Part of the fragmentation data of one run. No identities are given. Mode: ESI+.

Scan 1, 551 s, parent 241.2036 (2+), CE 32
58.065|100
241.205|94
342.264|94
123.117|46
183.912|21
81.070|19
343.266|18
140.144|13
227.938|9
95.086|8

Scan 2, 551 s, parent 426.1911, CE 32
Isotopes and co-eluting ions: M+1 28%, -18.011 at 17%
394.165|100
412.176|95
271.096|17
301.144|17
253.086|16
140.002|10
329.137|10
319.154|9
426.189|9
235.073|6

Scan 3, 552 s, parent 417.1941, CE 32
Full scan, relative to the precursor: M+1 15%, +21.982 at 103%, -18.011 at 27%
299.204|100
302.788|38
233.010|37
105.071|34

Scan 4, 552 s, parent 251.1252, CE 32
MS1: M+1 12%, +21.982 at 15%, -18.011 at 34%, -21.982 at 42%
206.980|100
223.014|58
236.989|52
188.969|51
218.979|33
241.022|30
233.128|24
224.992|22
209.133|18
59.050|14

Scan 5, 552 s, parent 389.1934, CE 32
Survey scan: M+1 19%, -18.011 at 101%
389.193|100
371.181|4

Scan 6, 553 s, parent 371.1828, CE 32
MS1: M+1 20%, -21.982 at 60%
371.183|100

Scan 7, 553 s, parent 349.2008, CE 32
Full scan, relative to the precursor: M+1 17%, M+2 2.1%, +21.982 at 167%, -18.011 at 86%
313.180|100
331.191|56
295.169|53
277.159|33
147.081|23
173.098|15
271.169|13
199.113|13
187.112|12
215.106|11

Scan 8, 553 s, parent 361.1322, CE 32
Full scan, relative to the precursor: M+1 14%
361.129|100
317.144|35
343.120|22
299.131|22
56.965|21
291.127|11
273.117|11
335.155|10
263.093|8
315.125|7

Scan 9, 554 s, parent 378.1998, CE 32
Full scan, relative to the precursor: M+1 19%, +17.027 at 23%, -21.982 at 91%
378.197|100
265.116|25
154.085|8
247.104|7
219.109|3
152.030|1

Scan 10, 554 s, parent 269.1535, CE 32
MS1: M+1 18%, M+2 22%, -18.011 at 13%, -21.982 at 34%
241.158|100
209.134|99
251.142|86
169.102|79
81.070|79
223.148|79
167.088|73
143.086|70
227.145|68
181.102|68

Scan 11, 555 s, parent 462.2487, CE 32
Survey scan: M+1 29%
462.252|100
250.107|10
204.138|4
335.177|4
237.098|4
444.253|3
262.106|3
264.122|2
276.126|2
120.080|2

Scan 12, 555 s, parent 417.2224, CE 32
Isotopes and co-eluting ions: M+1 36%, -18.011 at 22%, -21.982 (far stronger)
417.223|100
399.219|2
355.194|1

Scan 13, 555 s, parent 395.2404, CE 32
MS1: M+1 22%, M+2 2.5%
395.241|100
377.230|13

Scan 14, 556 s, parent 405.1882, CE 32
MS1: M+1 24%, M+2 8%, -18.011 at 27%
405.190|100
387.184|13
373.201|4
331.099|1
369.129|1
349.111|1

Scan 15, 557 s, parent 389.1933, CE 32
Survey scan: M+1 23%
389.193|100
371.181|5

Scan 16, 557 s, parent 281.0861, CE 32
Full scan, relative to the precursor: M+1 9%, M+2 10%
267.070|100
249.060|10
235.044|10
130.982|9
119.085|5
253.055|3
237.058|3
193.033|3
217.034|2
211.043|2

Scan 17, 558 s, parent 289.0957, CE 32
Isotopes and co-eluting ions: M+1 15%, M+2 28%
229.075|100
211.065|28
243.092|16
247.090|16
258.056|8
271.173|6
229.023|4
276.067|4
225.082|4
105.071|3

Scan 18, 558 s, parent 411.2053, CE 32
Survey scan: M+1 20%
393.171|100
349.167|31
375.173|27
357.171|20
331.159|12
217.081|9
367.167|4
113.958|4

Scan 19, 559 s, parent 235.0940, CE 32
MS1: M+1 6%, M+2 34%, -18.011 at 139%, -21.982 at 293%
235.093|100
217.123|7
84.960|5
207.057|5
193.101|5
217.081|4
189.048|4
220.985|4
163.029|3
188.969|3

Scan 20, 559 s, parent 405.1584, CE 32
387.146|100
331.099|54
373.199|33
369.131|32
349.108|28
265.074|17
335.114|11
361.115|8
317.102|7
261.082|7

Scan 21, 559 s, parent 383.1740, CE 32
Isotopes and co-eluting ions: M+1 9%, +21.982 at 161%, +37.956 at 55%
229.075|100
211.064|31
247.085|17
302.771|4
290.273|3
291.732|3

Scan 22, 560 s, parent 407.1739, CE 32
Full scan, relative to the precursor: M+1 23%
407.175|100
389.163|55
371.153|13
333.139|12
315.126|11
353.142|4
247.063|3
319.165|3
345.132|2
301.153|2

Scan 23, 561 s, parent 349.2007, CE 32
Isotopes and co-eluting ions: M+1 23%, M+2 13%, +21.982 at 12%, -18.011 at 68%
313.180|100
331.190|76
295.169|63
261.185|46
287.163|30
183.116|29
277.159|26
119.086|26
259.168|26
255.139|26

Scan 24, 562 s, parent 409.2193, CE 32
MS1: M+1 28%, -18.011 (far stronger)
409.217|100
391.177|21
347.152|13
373.166|8
329.143|3
355.157|3
315.127|2
297.121|2
333.139|2
339.148|1

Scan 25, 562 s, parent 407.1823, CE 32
389.164|100
371.153|34
315.128|12
333.140|11
353.140|10
319.167|8
345.132|8
301.146|7
221.047|7
247.062|5

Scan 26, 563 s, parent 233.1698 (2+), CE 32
201.046|100
224.165|72
173.049|69
219.023|48
210.167|25
215.159|23
155.038|23
224.667|20
205.010|19
84.960|17

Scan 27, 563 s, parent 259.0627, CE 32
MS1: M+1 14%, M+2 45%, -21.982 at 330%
245.047|100
227.035|19
131.086|12
243.030|9
145.101|8
241.162|6
212.948|6
117.071|6
84.960|6
218.872|6

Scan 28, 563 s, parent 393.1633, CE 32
375.215|100
347.244|10
373.163|10
331.193|5

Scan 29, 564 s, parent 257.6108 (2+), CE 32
242.929|100
229.074|55
244.051|42
104.107|38
243.050|35
224.917|27
84.959|24
188.095|21
55.935|21
72.937|20

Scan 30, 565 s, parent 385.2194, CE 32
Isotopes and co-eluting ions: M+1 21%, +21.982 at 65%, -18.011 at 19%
385.221|100
213.168|2
302.804|1
85.899|1
289.063|1
50.983|1

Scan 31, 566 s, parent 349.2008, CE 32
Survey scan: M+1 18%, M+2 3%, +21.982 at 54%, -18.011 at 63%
313.180|100
295.170|62
331.191|61
277.159|35
261.187|24
147.081|22
183.117|20
169.102|18
173.097|17
211.113|17

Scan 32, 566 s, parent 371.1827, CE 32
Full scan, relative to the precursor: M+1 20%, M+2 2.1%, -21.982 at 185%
371.183|100
301.142|2

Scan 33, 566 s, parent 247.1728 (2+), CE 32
238.168|100
247.172|38
224.168|32
238.670|26
229.163|20
184.912|19
232.927|16
114.102|15
219.025|12
183.911|11

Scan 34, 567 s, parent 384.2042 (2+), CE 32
384.204|100
212.165|10
366.169|8
230.175|8
745.397|7
225.151|7
323.126|6
194.155|4
341.133|2
746.438|2

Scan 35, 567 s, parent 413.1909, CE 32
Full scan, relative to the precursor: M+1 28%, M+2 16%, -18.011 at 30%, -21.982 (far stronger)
395.181|100
377.171|18
301.140|6
355.182|4
373.189|4
297.098|3
171.036|3
395.294|2
171.005|2
62.981|2

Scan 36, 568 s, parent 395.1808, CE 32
375.174|100
377.222|39
363.150|23
299.204|15
246.227|13

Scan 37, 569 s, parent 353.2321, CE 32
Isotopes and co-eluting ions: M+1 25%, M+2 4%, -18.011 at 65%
317.211|100
299.200|80
335.223|51
81.070|35
85.065|31
131.085|29
259.170|28
93.070|27
109.101|25
145.101|25

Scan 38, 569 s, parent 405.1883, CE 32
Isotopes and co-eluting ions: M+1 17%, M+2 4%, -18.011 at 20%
387.145|100
335.116|80
317.103|49
373.199|42
369.133|30
265.073|12
261.081|11
303.159|11
239.061|10
221.050|7

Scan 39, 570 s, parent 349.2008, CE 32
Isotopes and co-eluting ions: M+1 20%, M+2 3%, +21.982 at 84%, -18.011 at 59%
313.180|100
349.198|82
331.191|79
295.169|65
277.160|42
261.184|23
147.081|22
271.169|19
187.111|19
173.097|18

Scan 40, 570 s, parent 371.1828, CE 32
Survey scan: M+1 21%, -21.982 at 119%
371.183|100
301.145|2

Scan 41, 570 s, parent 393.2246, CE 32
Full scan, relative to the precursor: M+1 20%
393.222|100
375.213|6

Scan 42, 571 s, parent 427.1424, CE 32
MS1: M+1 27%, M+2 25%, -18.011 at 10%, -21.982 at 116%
395.133|100
409.134|100
187.007|35
427.140|33
377.119|24
351.106|22
413.145|22
283.064|18
391.121|15
205.017|15

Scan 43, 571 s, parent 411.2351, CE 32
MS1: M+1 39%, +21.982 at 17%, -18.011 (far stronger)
393.160|100
375.151|27
349.160|8
269.069|7
287.077|7
323.153|6
203.020|5
225.041|5
249.077|5
243.052|5

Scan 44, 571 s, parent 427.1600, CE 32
395.133|100
409.133|100
187.006|33
377.120|25
351.107|21
413.144|20
283.065|18
341.105|17
391.120|17
205.016|15

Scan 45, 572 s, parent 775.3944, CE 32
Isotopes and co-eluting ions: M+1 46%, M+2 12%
407.174|100
389.163|20
371.153|8
265.075|4
221.048|3
263.096|2
247.063|2
319.160|2
181.017|2
353.142|2

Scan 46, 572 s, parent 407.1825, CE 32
389.164|100
371.152|40
265.075|21
221.048|17
165.023|12
181.017|11
319.160|11
263.097|10
247.064|10
245.085|9

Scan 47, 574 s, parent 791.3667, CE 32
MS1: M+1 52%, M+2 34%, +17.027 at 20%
405.136|100
423.149|40
387.124|29
369.116|8
404.131|7
386.117|7
110.072|6
86.096|6
277.053|6
361.106|5

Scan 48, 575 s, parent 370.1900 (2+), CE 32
389.163|100
387.150|40
95.085|31
161.133|31
147.117|28
105.070|23
234.015|21
357.565|20
301.134|19
302.789|18

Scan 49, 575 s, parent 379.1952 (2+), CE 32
361.176|100
377.190|95
121.102|34
391.182|14
359.179|13
299.124|11
361.266|10
389.166|10
95.086|10
321.145|9

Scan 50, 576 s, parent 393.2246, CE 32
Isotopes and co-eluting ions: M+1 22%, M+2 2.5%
393.225|100
375.213|2

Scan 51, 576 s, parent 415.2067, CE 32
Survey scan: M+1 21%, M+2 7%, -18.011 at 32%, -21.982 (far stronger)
415.207|100
397.199|51
379.193|7
299.124|6
375.217|2
361.126|2
173.056|2
357.206|1
116.993|1
343.119|1

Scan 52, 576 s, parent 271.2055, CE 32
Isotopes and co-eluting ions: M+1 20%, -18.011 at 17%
271.209|100
159.117|14
253.201|13
145.101|11
131.086|11
213.164|11
171.116|9
173.134|8
201.127|7
157.101|6

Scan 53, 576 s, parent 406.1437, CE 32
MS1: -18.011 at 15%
406.139|100
388.134|54
277.052|35
268.037|23
55.935|22
318.131|22
363.127|19
291.068|19
336.139|16
72.937|16

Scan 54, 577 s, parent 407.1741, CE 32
389.148|100
371.135|49
319.136|29
201.036|20
249.057|17
345.116|16
337.152|14
363.125|11
375.216|8
353.126|8

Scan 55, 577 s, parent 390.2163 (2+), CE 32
409.189|100
372.191|93
299.199|36
373.177|29
317.214|21
410.191|17
97.542|14
97.556|13
392.182|13
302.145|12

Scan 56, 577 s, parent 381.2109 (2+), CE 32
391.179|100
409.188|50
299.201|24
392.179|18
373.166|16
317.211|15
410.192|10
121.101|10
95.086|6
159.116|6

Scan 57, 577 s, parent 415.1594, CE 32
397.199|100
299.124|11
379.182|10
375.215|5
173.055|4
361.129|3
343.119|2
357.204|2
62.982|2
353.123|1

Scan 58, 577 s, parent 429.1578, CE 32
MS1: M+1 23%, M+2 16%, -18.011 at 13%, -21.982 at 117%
411.149|100
397.146|48
429.156|40
409.135|35
339.093|22
191.001|18
379.140|16
172.992|13
393.140|12
341.144|12

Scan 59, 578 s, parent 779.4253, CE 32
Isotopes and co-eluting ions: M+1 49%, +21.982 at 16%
409.189|100
391.180|17
373.170|7
336.368|3
411.174|3
409.314|2
86.097|2
72.080|2
110.071|2

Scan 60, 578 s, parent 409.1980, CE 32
391.179|100
373.170|42
347.151|17
355.159|14
329.142|11
223.065|10
303.159|9
225.079|7
241.075|5
321.171|5

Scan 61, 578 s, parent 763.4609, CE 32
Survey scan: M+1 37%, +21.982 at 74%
393.221|100
393.152|58
86.096|33
110.073|28
575.893|28
415.202|26
143.933|22

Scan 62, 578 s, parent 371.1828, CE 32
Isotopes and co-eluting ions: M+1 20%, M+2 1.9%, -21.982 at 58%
371.183|100
371.067|1

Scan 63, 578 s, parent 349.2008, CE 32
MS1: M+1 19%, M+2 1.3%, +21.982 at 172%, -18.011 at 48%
313.180|100
331.191|66
349.199|62
295.169|43
277.158|40
271.168|28
187.111|19
259.147|18
253.160|15
173.097|15

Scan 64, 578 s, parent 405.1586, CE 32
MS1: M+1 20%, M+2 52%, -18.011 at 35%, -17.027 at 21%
387.145|100
335.116|78
373.199|57
317.105|49
369.131|23
303.153|11
261.077|11
221.045|11
361.110|10
351.112|10

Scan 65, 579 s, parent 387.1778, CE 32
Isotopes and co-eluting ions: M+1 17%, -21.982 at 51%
369.153|100
279.088|57
261.080|50
183.033|22
137.874|11

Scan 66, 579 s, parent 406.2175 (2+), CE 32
388.139|100
389.160|82
336.121|63
374.203|56
318.114|38
371.151|30
345.134|26
335.116|26
370.130|24
789.431|23

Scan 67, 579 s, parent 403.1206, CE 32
371.183|100
301.141|27
385.106|17
277.052|16
333.076|15
331.101|12
295.062|11
315.067|10
389.184|9
261.058|7

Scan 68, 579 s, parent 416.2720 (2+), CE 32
371.245|100
348.244|94
357.247|90
362.235|70
398.197|64
84.081|54
357.743|47
81.070|46
95.085|44
339.240|43

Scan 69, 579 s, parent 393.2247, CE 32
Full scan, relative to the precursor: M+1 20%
393.228|100
375.211|7
91.993|1
248.836|1
80.992|1

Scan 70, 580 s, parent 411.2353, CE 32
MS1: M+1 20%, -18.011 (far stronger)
393.163|100
375.156|30
302.779|6
391.168|5
119.995|5
271.223|5
164.089|4

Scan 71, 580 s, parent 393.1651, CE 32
375.215|100
373.163|10
305.173|6
331.186|6

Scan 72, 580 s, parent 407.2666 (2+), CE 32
389.176|100
371.152|24
375.214|23
345.132|20
337.129|11
353.144|7
319.127|7
363.130|5
293.108|5
305.175|4

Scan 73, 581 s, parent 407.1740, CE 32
389.184|100
371.152|21
345.134|20
375.215|17
337.130|8
319.125|7
363.132|6
263.096|5
353.138|4
265.075|4

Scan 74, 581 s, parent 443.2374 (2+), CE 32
86.096|100
411.128|36
132.102|31
84.044|31
425.135|22
197.129|21
101.071|18
393.121|15
597.302|12
135.081|12

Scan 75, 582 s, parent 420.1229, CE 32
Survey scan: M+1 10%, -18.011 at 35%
402.110|100
376.095|70
268.039|67
350.115|52
332.100|40
402.301|37
187.977|31
55.935|30
290.213|25
384.105|23

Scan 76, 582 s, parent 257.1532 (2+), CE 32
242.929|100
224.917|30
84.959|22
216.915|20
197.133|19
239.142|19
143.086|16
169.101|14
129.070|13
229.076|13

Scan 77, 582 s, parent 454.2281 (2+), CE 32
86.097|100
411.881|41
308.939|34
319.796|31
190.872|30
297.819|29
208.880|28
325.811|24
377.877|23
132.102|22

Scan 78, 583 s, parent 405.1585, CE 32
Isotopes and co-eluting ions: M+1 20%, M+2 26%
387.138|100
373.199|77
335.116|73
317.107|48
369.121|35
361.110|20
303.160|17
343.099|11
265.069|8
221.046|8

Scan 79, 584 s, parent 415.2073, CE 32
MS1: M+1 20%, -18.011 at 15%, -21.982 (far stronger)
415.207|100
397.197|28
371.180|5
353.163|3
302.791|2
69.071|1
379.182|1
123.041|1
154.187|1

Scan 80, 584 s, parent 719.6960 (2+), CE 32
110.072|100
556.277|52
120.081|51
557.282|35
663.362|30
662.353|25
612.810|23
613.311|22
556.783|21
381.170|20

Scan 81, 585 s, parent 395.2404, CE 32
377.222|100
375.178|7
359.208|6
333.195|5

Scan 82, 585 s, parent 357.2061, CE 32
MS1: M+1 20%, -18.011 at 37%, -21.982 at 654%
357.206|100
339.193|26
278.175|10
321.182|10
86.097|7
311.210|5
131.919|5

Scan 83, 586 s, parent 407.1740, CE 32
389.145|100
371.132|64
345.111|49
363.125|30
345.201|26
353.120|17
327.104|16
337.134|14
375.209|10
319.120|9

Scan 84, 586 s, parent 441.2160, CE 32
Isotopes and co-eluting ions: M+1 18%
409.190|100
391.179|53
347.153|28
329.142|16
373.168|13
427.201|13
355.158|11
311.130|4
337.147|4
377.189|2

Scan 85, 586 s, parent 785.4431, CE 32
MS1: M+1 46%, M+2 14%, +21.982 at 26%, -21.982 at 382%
415.207|100
353.176|2
397.187|1

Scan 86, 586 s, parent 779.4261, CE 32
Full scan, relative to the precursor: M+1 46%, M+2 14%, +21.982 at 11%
409.190|100
391.179|74
347.153|49
329.142|19
373.169|19
779.425|13
355.158|12
427.200|11
337.146|4
311.131|4

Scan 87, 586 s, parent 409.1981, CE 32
391.179|100
347.153|48
329.142|27
373.168|23
355.158|16
311.133|8
337.144|5
285.117|4
209.048|4
221.088|3

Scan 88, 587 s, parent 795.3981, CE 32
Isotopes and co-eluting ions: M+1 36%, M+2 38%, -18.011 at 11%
407.151|100
363.125|54
389.141|37
345.114|24
425.161|24
371.130|20
327.103|8
334.122|8
335.125|6
362.122|6

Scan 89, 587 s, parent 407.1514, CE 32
389.154|100
371.139|53
345.118|32
337.135|20
363.124|15
353.125|14
319.125|12
327.099|10
265.070|8
223.064|7

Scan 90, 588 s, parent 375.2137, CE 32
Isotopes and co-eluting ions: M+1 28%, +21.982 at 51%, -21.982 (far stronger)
375.217|100
357.226|5
331.189|3
323.146|2
339.203|1
81.070|1

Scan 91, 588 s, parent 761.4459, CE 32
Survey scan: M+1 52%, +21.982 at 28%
393.225|100
391.208|92
375.209|10
373.188|7
302.799|4
409.189|3
347.150|3
174.890|3

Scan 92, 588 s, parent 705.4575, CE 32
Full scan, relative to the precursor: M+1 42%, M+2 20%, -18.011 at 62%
86.097|100
254.808|98
299.201|92
233.774|89
63.007|75

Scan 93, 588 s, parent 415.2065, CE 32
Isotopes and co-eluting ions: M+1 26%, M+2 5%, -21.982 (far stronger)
415.207|100
397.195|6
353.172|2
371.182|1

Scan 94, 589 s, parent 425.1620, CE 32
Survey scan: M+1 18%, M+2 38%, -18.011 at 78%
407.147|100
389.139|54
363.126|54
345.114|40
371.129|32
349.094|31
185.012|18
337.088|15
353.122|12
189.006|11

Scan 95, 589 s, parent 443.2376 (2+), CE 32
86.096|100
132.102|31
84.044|28
197.130|17
393.117|16
101.071|14
321.147|13
257.121|12
254.152|12
298.143|10

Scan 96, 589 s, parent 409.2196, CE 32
391.180|100
347.153|47
373.172|22
329.139|17
355.160|16
311.132|5
337.147|4
285.117|4
339.137|4
61.888|3

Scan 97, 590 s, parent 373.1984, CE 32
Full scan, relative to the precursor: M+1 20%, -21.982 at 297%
373.199|100
303.158|1

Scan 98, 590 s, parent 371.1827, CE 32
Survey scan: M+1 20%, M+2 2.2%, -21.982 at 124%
371.183|100
301.144|1

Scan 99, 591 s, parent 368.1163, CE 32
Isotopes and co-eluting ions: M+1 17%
288.161|100
203.070|96
315.195|46
110.072|38
137.060|32
297.187|32
332.190|26
233.202|20
278.224|18
333.205|18

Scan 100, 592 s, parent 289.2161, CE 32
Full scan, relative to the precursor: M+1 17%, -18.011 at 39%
173.096|100
133.102|75
119.086|68
147.117|64
161.132|62
105.070|57
271.168|53
145.102|53
93.070|50
159.117|50

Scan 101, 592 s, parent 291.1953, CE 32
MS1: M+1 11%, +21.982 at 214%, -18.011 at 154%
273.185|100
175.112|62
255.175|26
218.869|21
131.086|16
145.102|15
245.189|14
93.070|14
81.070|13
171.117|13

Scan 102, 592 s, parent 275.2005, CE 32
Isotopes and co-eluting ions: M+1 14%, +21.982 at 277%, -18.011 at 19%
275.204|100
147.117|27
133.101|24
119.085|20
105.070|17
91.054|13
145.101|11
159.117|11
81.070|9
131.087|9

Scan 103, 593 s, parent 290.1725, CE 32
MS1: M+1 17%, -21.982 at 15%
290.171|100
272.165|5
218.868|3
174.098|3
220.884|2
192.099|2
258.055|2
203.883|2
72.937|2
173.097|1

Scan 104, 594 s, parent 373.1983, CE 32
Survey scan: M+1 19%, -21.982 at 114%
373.198|100
303.157|1

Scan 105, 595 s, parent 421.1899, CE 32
407.174|100
389.165|97
371.151|15
357.207|4
345.140|3
393.180|3
333.082|3
339.198|2
403.118|2
81.071|2

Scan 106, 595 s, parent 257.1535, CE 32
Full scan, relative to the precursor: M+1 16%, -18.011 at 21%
131.086|100
143.086|100
159.117|94
145.101|86
159.081|76
157.101|69
199.148|67
239.188|67
129.070|51
197.133|50

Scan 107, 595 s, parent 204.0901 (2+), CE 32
126.055|100
190.998|51
159.562|50
189.978|35
136.568|34
175.964|34
186.137|33
84.044|33
138.055|33
143.971|31

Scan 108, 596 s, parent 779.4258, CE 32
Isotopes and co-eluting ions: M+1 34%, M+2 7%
409.190|100
391.179|20
373.169|11
267.091|4
347.152|3
355.158|3
241.075|2
285.102|2
329.139|2
223.064|2

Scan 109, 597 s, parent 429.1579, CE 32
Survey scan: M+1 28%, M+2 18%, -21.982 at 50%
411.149|100
397.149|68
409.133|37
429.161|25
379.134|18
191.001|17
415.159|16
353.124|15
361.126|14
176.986|14

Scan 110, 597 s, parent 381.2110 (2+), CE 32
391.179|100
409.190|41
373.169|23
299.200|21
392.180|19
317.212|17
121.101|13
410.186|7
81.070|7
281.192|6

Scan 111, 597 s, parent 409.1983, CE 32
391.179|100
373.168|43
267.091|17
355.159|15
223.064|11
347.152|11
329.141|9
249.081|9
225.079|7
303.162|7

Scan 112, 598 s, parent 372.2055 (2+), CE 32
391.179|100
299.200|16
409.191|15
392.184|13
317.210|12
121.101|9
81.070|6
263.200|5
93.070|4
273.185|4

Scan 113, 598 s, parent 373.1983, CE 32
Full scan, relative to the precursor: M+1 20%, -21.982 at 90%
373.198|100
303.160|1

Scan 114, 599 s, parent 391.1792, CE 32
373.195|100
377.190|55
359.181|15
303.158|14
321.171|10
347.161|10
355.163|9
149.023|8

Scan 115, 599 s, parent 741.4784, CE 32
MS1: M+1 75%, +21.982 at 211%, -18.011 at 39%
299.200|100
317.211|99
335.220|58
391.201|42
110.072|37
407.147|34
371.181|30
86.096|26
119.031|23

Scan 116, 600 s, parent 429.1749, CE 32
411.183|100
367.140|65
393.187|54
339.149|50
189.005|32
397.141|26
349.173|22
170.996|20
185.012|19
375.169|15

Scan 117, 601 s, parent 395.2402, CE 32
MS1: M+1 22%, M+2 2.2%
395.240|100
377.229|13

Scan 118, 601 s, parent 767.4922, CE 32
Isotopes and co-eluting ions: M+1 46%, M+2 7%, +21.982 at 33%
395.240|100
377.228|8
333.191|2
315.180|1
359.209|1

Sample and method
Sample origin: Homo sapiens
Mass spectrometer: Thermo Q Exactive HF-X Orbitrap
Birth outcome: Not-live birth
Clinical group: normal semen quality
Material: seminal plasma
Run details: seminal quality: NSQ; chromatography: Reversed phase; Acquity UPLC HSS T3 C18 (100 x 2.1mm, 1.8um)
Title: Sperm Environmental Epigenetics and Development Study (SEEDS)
